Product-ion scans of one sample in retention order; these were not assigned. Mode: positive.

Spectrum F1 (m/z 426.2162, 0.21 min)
116.9872 <64>
138.0554 <64>
158.9969 <58>
159.0143 <51>
170.9929 <69>
177.0133 <40>
185.0175 <51>
189.0073 <130>
189.0313 <40>
190.0088 <45>
201.0122 <45>
204.0835 <41>
213.0083 <70>
219.0174 <72>
237.0294 <80>
261.0291 <759>
262.0375 <51>
263.0630 <53>
275.9687 <47>
279.0374 <999>
280.0411 <147>
284.0522 <46>
297.0562 <53>
321.0487 <167>
322.0513 <64>
377.9830 <45>

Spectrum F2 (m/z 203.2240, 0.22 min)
95.0007 <130>
97.0287 <999>
101.0093 <177>
112.1092 <147>
113.0086 <366>
115.0229 <191>
119.0188 <529>
121.0147 <96>
125.0098 <153>
127.0227 <187>
127.0380 <97>
131.0187 <526>
133.0342 <451>
137.0070 <157>
137.0292 <362>
139.0272 <156>
143.0188 <265>
144.0230 <99>
145.0341 <358>
147.0306 <156>
147.0456 <106>
149.0289 <399>
155.0191 <272>
156.0199 <105>
157.0328 <269>
161.0296 <533>
162.0318 <198>
163.0457 <391>
167.0174 <201>
173.0288 <692>
174.0318 <102>
175.0485 <141>
179.0406 <136>
181.0308 <105>
185.0304 <391>
186.0325 <101>

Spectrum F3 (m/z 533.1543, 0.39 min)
182.0332 <198>
191.0379 <501>
200.0443 <312>
261.0316 <63>
263.0594 <286>
272.0653 <430>
279.0379 <103>
281.0698 <210>
321.0488 <85>
332.0834 <45>
344.0862 <153>
353.0920 <471>
354.0943 <49>
362.0966 <999>
363.0977 <78>
381.0701 <52>

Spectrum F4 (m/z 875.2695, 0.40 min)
353.0916 <43>
362.0966 <999>
363.0982 <81>
533.1526 <137>
533.6564 <56>

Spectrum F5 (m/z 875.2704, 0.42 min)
353.0925 <45>
362.0969 <999>
363.0994 <86>
533.1541 <108>

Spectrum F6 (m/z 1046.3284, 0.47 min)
325.1111 <63>
362.0968 <999>
363.0999 <84>
365.1037 <155>
533.1526 <423>
533.6541 <149>
534.1604 <63>

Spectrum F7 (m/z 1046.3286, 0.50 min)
163.0592 <47>
325.1143 <74>
343.1229 <58>
362.0972 <999>
363.0978 <97>
365.1050 <175>
533.1527 <399>
533.6570 <190>
534.1565 <78>

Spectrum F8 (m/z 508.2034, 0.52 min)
91.0375 <54>
97.0312 <94>
107.0503 <56>
115.0374 <68>
117.0496 <55>
120.0816 <723>
121.0839 <132>
129.1047 <76>
138.0685 <80>
145.0531 <59>
149.0534 <70>
163.0633 <165>
166.0848 <999>
166.1367 <54>
167.0539 <159>
167.0876 <297>
186.0972 <54>
191.0458 <58>
204.0881 <89>
248.0572 <62>
255.0655 <113>
264.0602 <137>
279.0444 <85>
353.0881 <69>
365.1055 <672>
366.1092 <87>
409.1238 <67>

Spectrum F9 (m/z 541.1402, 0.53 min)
91.0387 <66>
92.0408 <55>
97.0296 <91>
153.0264 <68>
174.9706 <86>
186.9689 <64>
189.0212 <97>
198.9644 <58>
199.0256 <68>
199.0885 <58>
204.0852 <70>
216.9840 <67>
228.9825 <54>
234.9925 <76>
240.9840 <81>
253.0395 <64>
261.0374 <93>
271.0482 <190>
275.0074 <82>
276.9996 <999>
278.0046 <109>
279.0067 <80>
289.0027 <69>
289.0635 <60>
295.0119 <247>
297.9998 <56>
300.9930 <53>
337.0240 <299>
352.0797 <60>
361.0849 <76>
362.0870 <91>
377.0433 <64>
379.0296 <292>
395.0483 <91>
397.0422 <536>
499.0839 <65>

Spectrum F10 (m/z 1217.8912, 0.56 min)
163.0599 <43>
325.1153 <57>
343.1159 <73>
360.1544 <65>
362.0959 <999>
363.0956 <88>
365.1027 <130>
533.1539 <775>
533.6562 <336>
534.1584 <114>
534.6579 <58>
704.1996 <42>
704.7133 <87>
876.2908 <108>
877.3078 <45>

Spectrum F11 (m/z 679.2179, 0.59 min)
337.1084 <115>
365.1062 <999>
366.1090 <118>
367.1096 <62>

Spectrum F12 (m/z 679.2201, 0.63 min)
337.1076 <149>
362.0989 <50>
365.1057 <999>
366.1072 <169>

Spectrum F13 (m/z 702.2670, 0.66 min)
145.0497 <72>
163.0600 <370>
272.0625 <92>
281.0704 <46>
325.1143 <162>
343.1225 <51>
353.0904 <132>
362.0970 <999>
363.1009 <45>
365.1047 <174>

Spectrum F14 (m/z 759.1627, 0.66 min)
163.0587 <53>
261.0329 <299>
279.0394 <430>
281.0614 <45>
291.0446 <134>
308.0060 <44>
321.0496 <588>
322.0521 <71>
337.0367 <53>
347.9992 <61>
362.1000 <77>
365.1007 <95>
370.0386 <49>
374.1099 <55>
389.0493 <45>
393.0793 <45>
394.0818 <45>
417.0448 <242>
425.9636 <44>
435.0616 <260>
436.0731 <76>
437.0520 <152>
441.0898 <50>
446.6527 <65>
477.0562 <47>
483.1029 <999>
484.1064 <74>
498.9187 <58>
543.1274 <79>
567.1076 <45>
603.1434 <239>
604.1383 <134>
605.1441 <93>
607.1281 <45>
622.0337 <51>
737.0595 <54>

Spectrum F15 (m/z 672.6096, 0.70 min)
126.0611 <47>
159.0001 <48>
163.0638 <75>
170.0262 <65>
181.0701 <53>
182.0311 <110>
191.0507 <73>
191.0829 <85>
242.0495 <46>
263.0560 <142>
268.9948 <71>
272.0611 <107>
273.0185 <49>
279.0431 <51>
281.0702 <85>
313.0148 <66>
321.0519 <117>
324.9513 <63>
342.9752 <55>
344.0938 <90>
351.0732 <90>
352.9952 <50>
353.0956 <285>
354.0916 <55>
362.0958 <999>
362.1529 <49>
365.1073 <75>
373.9227 <49>
381.0682 <74>
483.1107 <78>
504.0955 <59>
509.0086 <45>
511.8640 <54>
540.0296 <45>
584.8685 <46>
622.0571 <71>

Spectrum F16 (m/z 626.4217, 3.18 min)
244.9271 <42>
415.9707 <45>
541.0125 <107>
542.0094 <44>
560.0274 <40>
622.0228 <70>
623.0345 <999>
624.0356 <388>

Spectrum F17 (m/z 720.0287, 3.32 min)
112.0933 <323>
157.1095 <358>
175.1192 <754>
183.1487 <999>
226.1550 <350>
239.1702 <516>
259.1000 <319>
286.1031 <522>
382.2552 <756>
477.2291 <316>
490.3274 <467>
534.0536 <332>
575.9198 <658>
576.2584 <495>
578.6646 <339>
586.8251 <337>
588.0305 <335>
588.3383 <724>
589.0034 <534>
591.2769 <438>
641.6241 <458>
650.0465 <506>
684.4088 <344>
692.7279 <760>
693.4008 <371>
693.7924 <559>

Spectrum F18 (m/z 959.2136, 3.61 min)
183.1482 <194>
189.1272 <66>
211.1415 <173>
286.1761 <999>
286.2238 <48>
287.1769 <62>
385.2440 <67>
826.3473 <41>
858.4094 <60>
859.4065 <48>
938.4398 <43>

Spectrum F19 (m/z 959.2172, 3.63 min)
183.1494 <217>
211.1428 <335>
286.1749 <999>
287.1768 <75>
385.2496 <70>
858.3904 <68>
859.3988 <42>

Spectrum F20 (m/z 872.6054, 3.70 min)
84.0459 <46>
86.0964 <133>
87.1011 <43>
129.0998 <53>
129.1495 <53>
157.1335 <160>
158.1353 <46>
168.1069 <46>
183.1476 <264>
184.1538 <77>
185.1292 <129>
189.1216 <100>
211.1402 <150>
212.1444 <62>
244.0927 <131>
286.1767 <999>
287.1814 <150>
313.1947 <61>
351.1708 <46>
357.1833 <45>
514.3053 <50>
521.7936 <60>
557.3494 <46>
680.3132 <52>
680.7983 <46>
719.2292 <48>
816.6255 <48>
861.4700 <51>

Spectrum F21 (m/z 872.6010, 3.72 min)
86.0996 <50>
129.1032 <228>
138.0529 <56>
157.1362 <251>
183.1496 <316>
184.1531 <47>
185.1255 <221>
189.1201 <103>
204.0831 <82>
211.1440 <250>
211.1903 <64>
215.1046 <58>
227.0680 <52>
237.1345 <51>
242.1567 <58>
244.0917 <210>
254.1601 <57>
286.1744 <999>
287.1786 <158>
313.1896 <64>
366.1320 <58>
385.2435 <73>
405.7289 <68>
428.2064 <47>
514.3162 <46>
521.8028 <46>
522.8006 <48>
571.3184 <61>
590.9323 <50>
601.3394 <64>
714.3879 <78>
776.1478 <47>
786.7175 <55>
837.3974 <50>
843.4382 <55>
853.2165 <46>

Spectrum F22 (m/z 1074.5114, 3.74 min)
183.1486 <220>
184.1526 <66>
204.0846 <84>
211.1467 <213>
286.1749 <999>
287.1767 <182>
478.2757 <44>
486.7135 <45>
555.7537 <41>
576.8899 <45>
578.6016 <49>
616.7709 <51>
673.3194 <71>
775.3318 <40>
800.3508 <60>
812.6995 <59>
940.0764 <93>
965.4628 <44>
978.7950 <55>

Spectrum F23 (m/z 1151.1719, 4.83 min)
136.0743 <291>
169.0961 <168>
183.1492 <641>
198.1237 <212>
204.0848 <155>
211.1449 <430>
217.1319 <172>
226.1178 <999>
227.1178 <167>
244.1657 <198>
245.1254 <161>
261.1226 <239>
268.1674 <317>
282.1815 <150>
318.1428 <150>
324.2267 <198>
340.1624 <404>
367.2355 <261>
410.2399 <472>
425.2485 <201>
437.2169 <149>
453.2446 <263>
465.2113 <222>
473.2365 <285>
474.2396 <151>
566.3300 <181>
578.2941 <342>
584.3162 <337>
584.8082 <357>
682.3580 <249>
685.3362 <169>
776.4626 <172>
777.4597 <166>
889.5497 <266>
943.4991 <166>
1127.1321 <168>

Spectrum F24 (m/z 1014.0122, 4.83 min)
101.0731 <203>
183.1490 <518>
198.1265 <211>
199.1788 <206>
205.1178 <167>
211.1441 <536>
226.1178 <999>
226.1578 <292>
227.1182 <191>
227.1776 <168>
280.1650 <169>
298.1788 <152>
309.1565 <271>
323.1708 <682>
325.1909 <180>
327.1651 <238>
339.1986 <163>
354.1761 <427>
355.2300 <322>
426.2363 <207>
436.2556 <161>
476.7749 <176>
511.2894 <289>
572.8293 <159>
583.3182 <178>
624.3698 <423>
625.3768 <187>
648.4457 <171>
696.4122 <158>
697.3845 <225>
698.3693 <151>
729.4019 <238>
873.5623 <155>
889.5071 <165>
946.5327 <191>
952.5220 <274>

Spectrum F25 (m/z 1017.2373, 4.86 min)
86.0978 <140>
183.1478 <327>
199.1777 <115>
205.1172 <126>
211.1437 <275>
226.1182 <999>
226.1554 <143>
227.1218 <123>
243.1529 <165>
298.1742 <152>
309.1524 <156>
323.1693 <238>
327.1655 <176>
331.1839 <118>
354.1766 <234>
355.1778 <147>
355.2305 <137>
356.2379 <120>
422.2438 <134>
426.2320 <118>
436.2563 <292>
453.2473 <200>
470.2432 <177>
474.2724 <211>
511.2900 <171>
512.2973 <115>
519.2739 <162>
533.3060 <114>
552.3051 <137>
572.8275 <118>
587.3607 <116>
598.2990 <213>
624.3706 <313>
696.4048 <123>
824.4899 <141>
862.4789 <221>

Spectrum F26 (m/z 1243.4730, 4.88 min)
183.1487 <294>
198.1222 <186>
211.1437 <273>
226.1192 <999>
244.1701 <166>
261.1226 <385>
268.1661 <409>
318.1443 <240>
324.2320 <170>
326.1732 <183>
340.1628 <324>
344.1929 <235>
367.2324 <207>
410.2400 <416>
425.2509 <201>
436.2544 <186>
437.2176 <238>
453.2396 <300>
465.2127 <164>
480.3100 <244>
566.3246 <320>
578.2939 <160>
578.3187 <188>
584.3034 <347>
584.8075 <186>
600.2725 <181>
682.3658 <290>
682.8578 <160>
739.4226 <208>
776.4728 <272>
889.5559 <208>
975.5539 <169>
1127.2050 <160>
1127.5256 <264>
1167.6014 <224>
1168.6157 <245>

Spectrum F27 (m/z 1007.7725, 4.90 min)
115.0861 <136>
138.0537 <268>
168.0665 <107>
169.1348 <105>
183.1481 <364>
186.0750 <210>
198.1238 <146>
204.0853 <281>
211.1447 <581>
226.1183 <999>
233.1283 <105>
245.1297 <311>
295.1792 <105>
323.1700 <208>
339.1977 <112>
340.1610 <283>
341.1840 <164>
354.1765 <181>
366.1378 <482>
367.2374 <171>
410.2362 <154>
426.2343 <113>
436.2586 <106>
437.2194 <113>
437.2635 <140>
453.2405 <174>
459.2206 <140>
470.2353 <115>
516.2687 <115>
535.3132 <134>
566.3283 <224>
578.3192 <136>
598.3021 <129>
624.3754 <115>
647.3583 <109>
677.4220 <121>

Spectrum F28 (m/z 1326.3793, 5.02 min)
138.0583 <142>
169.0974 <177>
169.1329 <134>
183.1509 <469>
198.1243 <229>
211.1429 <336>
226.1175 <999>
245.1269 <171>
261.1229 <169>
268.1663 <371>
282.1817 <160>
323.1660 <137>
327.1650 <192>
340.1811 <148>
344.2049 <194>
354.1752 <174>
367.2359 <219>
408.2599 <206>
410.2392 <403>
436.2537 <526>
453.2486 <152>
473.2403 <143>
487.2682 <155>
511.2842 <225>
566.3284 <284>
572.3304 <144>
578.3034 <196>
598.2980 <134>
624.3757 <311>
625.3749 <199>
683.3759 <127>
721.4210 <138>
776.4724 <132>
862.4711 <143>
1059.6294 <195>
1143.6365 <201>

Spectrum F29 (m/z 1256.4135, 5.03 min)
86.0957 <131>
183.1477 <355>
198.1245 <219>
211.1443 <366>
212.1483 <134>
226.1181 <999>
261.1304 <128>
268.1668 <175>
282.1791 <285>
297.1564 <130>
309.1566 <189>
323.1706 <121>
327.1678 <175>
339.2014 <128>
340.1617 <169>
367.2361 <177>
410.2419 <170>
422.2362 <189>
436.2563 <225>
437.2169 <123>
452.3235 <112>
453.2490 <216>
454.2491 <145>
470.2504 <136>
473.2382 <227>
552.3130 <144>
566.3248 <175>
572.3260 <115>
572.8259 <121>
578.2971 <166>
598.3044 <239>
683.3774 <112>
776.4667 <121>
1059.6096 <165>
1143.6399 <210>
1144.6343 <119>

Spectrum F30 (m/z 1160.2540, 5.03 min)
115.0853 <227>
136.0745 <216>
169.1342 <171>
183.1490 <449>
197.1265 <238>
198.1238 <371>
211.1429 <692>
212.1458 <177>
217.1366 <181>
226.1173 <999>
233.1274 <281>
243.1530 <181>
245.1286 <170>
261.1194 <185>
268.1653 <364>
323.1692 <264>
327.1656 <223>
339.2063 <195>
340.1724 <170>
366.1416 <184>
396.2208 <181>
410.2402 <327>
436.2582 <180>
440.2417 <192>
452.2834 <244>
453.2343 <214>
470.2413 <210>
473.2415 <197>
480.3178 <294>
511.2831 <173>
512.2842 <173>
598.3039 <187>
663.4180 <189>
697.3735 <189>
1059.6090 <168>
1143.6279 <253>

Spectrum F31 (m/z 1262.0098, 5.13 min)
155.1169 <241>
169.1319 <151>
183.1476 <409>
197.1291 <223>
198.1227 <194>
203.1201 <400>
211.1436 <413>
226.1184 <999>
227.1209 <125>
231.1163 <241>
242.1869 <113>
260.1092 <135>
309.1567 <173>
310.2122 <128>
323.1712 <262>
327.1676 <200>
328.1707 <132>
339.2049 <141>
354.1779 <126>
436.2517 <360>
437.2597 <135>
438.3062 <179>
440.2540 <128>
452.2874 <153>
453.2405 <149>
470.2405 <169>
511.2906 <250>
598.3035 <293>
599.3044 <120>
624.3645 <199>
697.3703 <135>
836.5272 <124>
862.4685 <123>
905.4891 <147>
1059.6188 <187>
1143.6461 <160>

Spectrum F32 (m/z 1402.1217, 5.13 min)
183.1488 <625>
198.1259 <237>
203.1228 <275>
211.1436 <357>
212.1466 <152>
226.1159 <999>
227.1184 <238>
228.1321 <129>
309.1534 <189>
310.2198 <157>
323.1729 <416>
325.1848 <126>
327.1707 <249>
354.1776 <191>
422.2399 <135>
436.2568 <623>
437.2574 <173>
438.3056 <140>
440.2462 <195>
452.2887 <174>
470.2445 <250>
511.2886 <233>
540.3232 <185>
581.2881 <137>
598.2993 <317>
599.3112 <143>
606.3622 <159>
624.3664 <395>
625.3897 <135>
669.3728 <121>
697.3790 <180>
862.4827 <190>
1059.6226 <273>
1136.8784 <227>
1137.1395 <120>
1143.6417 <175>

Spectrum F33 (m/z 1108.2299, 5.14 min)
129.0999 <146>
136.0783 <240>
169.1343 <245>
183.1481 <646>
185.0943 <162>
198.1227 <276>
199.1095 <158>
203.1226 <151>
211.1461 <543>
215.1385 <164>
226.1181 <999>
227.1238 <213>
228.1357 <151>
243.1456 <167>
268.1652 <290>
309.1518 <151>
323.1742 <380>
327.1626 <254>
354.1743 <248>
366.1408 <240>
367.2350 <199>
381.2076 <145>
395.2606 <163>
410.2431 <230>
436.2575 <461>
453.2386 <169>
470.2531 <180>
473.2317 <149>
478.2755 <180>
511.2845 <236>
572.3289 <154>
598.3121 <165>
624.3727 <266>
889.5256 <189>
1059.6123 <233>
1060.6260 <155>

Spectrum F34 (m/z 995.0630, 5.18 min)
86.0975 <126>
115.0856 <102>
136.0786 <121>
169.1326 <277>
183.1484 <442>
198.1246 <190>
205.1183 <128>
211.1435 <390>
226.1187 <999>
226.1520 <116>
227.1212 <112>
243.1429 <109>
245.1281 <115>
260.1077 <100>
268.1280 <146>
323.1731 <285>
324.2276 <130>
325.1866 <120>
339.2037 <106>
354.1754 <301>
355.1775 <134>
371.2225 <113>
381.2130 <104>
410.2417 <155>
415.2551 <102>
422.2383 <102>
436.2580 <281>
453.2467 <221>
470.2469 <105>
507.2198 <135>
511.2860 <158>
624.3706 <338>
625.3652 <109>
697.3812 <146>
862.4799 <136>
873.5551 <113>

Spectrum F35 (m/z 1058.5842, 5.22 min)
110.0699 <163>
115.0870 <132>
129.1005 <128>
136.0749 <122>
169.1332 <295>
183.1475 <611>
197.1283 <154>
198.1225 <255>
203.1207 <276>
211.1445 <348>
217.1328 <190>
226.1192 <999>
227.1167 <171>
233.1269 <152>
252.1112 <123>
268.1655 <190>
280.1665 <125>
310.2129 <160>
323.1695 <208>
325.1847 <115>
327.1765 <132>
328.1681 <115>
339.2002 <247>
340.1590 <121>
354.1749 <293>
415.2573 <141>
436.2523 <237>
438.3012 <127>
453.2484 <235>
487.2404 <114>
507.2255 <192>
511.2877 <176>
598.3048 <120>
606.3534 <121>
624.3735 <171>
917.4460 <118>

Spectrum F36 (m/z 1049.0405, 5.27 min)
136.0770 <98>
169.0981 <124>
169.1328 <225>
183.1493 <426>
198.1238 <154>
205.1169 <96>
211.1441 <530>
226.1193 <999>
226.1556 <158>
227.1235 <144>
245.1313 <154>
268.1659 <125>
282.1805 <132>
298.1744 <106>
323.1719 <216>
324.2284 <122>
339.2038 <137>
340.1636 <168>
354.1809 <190>
363.1659 <123>
367.2371 <165>
410.2408 <194>
436.2569 <311>
440.2467 <97>
453.2404 <222>
473.2419 <95>
480.3190 <139>
511.2938 <214>
549.3352 <114>
566.3252 <195>
578.3013 <99>
598.3035 <115>
624.3695 <186>
776.4657 <107>
862.4788 <151>
911.4929 <115>

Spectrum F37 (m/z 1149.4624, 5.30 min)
155.1197 <211>
169.1337 <280>
183.1494 <255>
197.1256 <251>
198.1210 <242>
200.1005 <130>
203.1203 <176>
204.0863 <111>
205.1147 <197>
211.1428 <319>
212.1486 <100>
226.1180 <999>
227.1350 <116>
231.1216 <165>
310.2111 <155>
323.1793 <104>
327.1656 <157>
339.2025 <171>
354.1765 <173>
367.2492 <106>
436.2481 <187>
440.2529 <115>
453.2439 <233>
470.2411 <125>
511.2853 <102>
581.2834 <101>
598.2955 <172>
624.3653 <210>
632.3647 <106>
697.3683 <156>
712.3965 <107>
862.4774 <184>
905.4867 <115>
946.5456 <119>
947.5228 <102>
1143.6532 <123>

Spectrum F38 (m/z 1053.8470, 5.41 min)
110.0720 <181>
115.0870 <215>
155.1171 <169>
159.0889 <208>
169.0974 <318>
183.1496 <678>
184.1504 <228>
197.1288 <274>
198.1255 <596>
211.1446 <522>
217.1327 <494>
226.1187 <999>
227.1167 <250>
228.1343 <225>
245.1262 <183>
252.1087 <166>
280.1636 <160>
282.1809 <203>
323.1729 <414>
327.1631 <287>
327.1967 <176>
354.1892 <254>
408.2245 <158>
422.2432 <178>
436.2515 <384>
453.2536 <165>
466.2463 <182>
481.3185 <188>
511.2919 <295>
525.3372 <160>
598.3053 <229>
624.3767 <286>
697.3691 <337>
776.4711 <160>
862.4803 <178>
890.0181 <181>

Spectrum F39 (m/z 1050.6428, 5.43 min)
115.0891 <177>
169.0966 <167>
169.1350 <275>
183.1520 <586>
184.1509 <232>
197.1251 <148>
198.1249 <175>
211.1444 <752>
226.1199 <999>
226.1580 <276>
233.1312 <187>
245.1294 <159>
261.1303 <200>
268.1654 <235>
282.1788 <224>
309.1519 <155>
323.1745 <241>
327.1642 <184>
340.1556 <165>
354.1730 <184>
396.2191 <168>
408.2238 <179>
410.2399 <268>
436.2590 <464>
437.2290 <211>
440.2467 <151>
448.2282 <205>
453.2434 <349>
473.2461 <175>
511.2874 <375>
549.3396 <174>
552.3168 <202>
578.2984 <170>
624.3687 <434>
906.4974 <164>
946.5205 <172>

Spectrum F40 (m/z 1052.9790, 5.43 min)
101.0674 <100>
120.0789 <92>
169.0950 <152>
169.1337 <90>
183.1505 <298>
197.1277 <144>
198.1256 <187>
203.1226 <137>
207.1110 <97>
211.1434 <578>
217.1342 <138>
226.1183 <999>
229.1371 <93>
309.1500 <141>
318.1499 <147>
323.1725 <187>
325.1874 <102>
327.1627 <104>
340.1567 <126>
367.2375 <124>
404.7724 <95>
410.2387 <126>
436.2534 <368>
452.2841 <163>
453.2405 <193>
473.2375 <206>
487.2906 <98>
511.2946 <90>
572.3400 <97>
578.3326 <102>
579.3334 <113>
598.3079 <95>
624.3689 <157>
678.4029 <97>
729.4105 <125>
873.5507 <94>

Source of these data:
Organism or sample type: Homo sapiens
Instrument: maXis
Sample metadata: material: breast milk; extract: methanol-water (4:1); clinical group: healthy; method: positive ESI, C18 RP-UPLC, maXis Impact, 5 uL injection
Keywords: breast milk, GNPS, SEED CMI
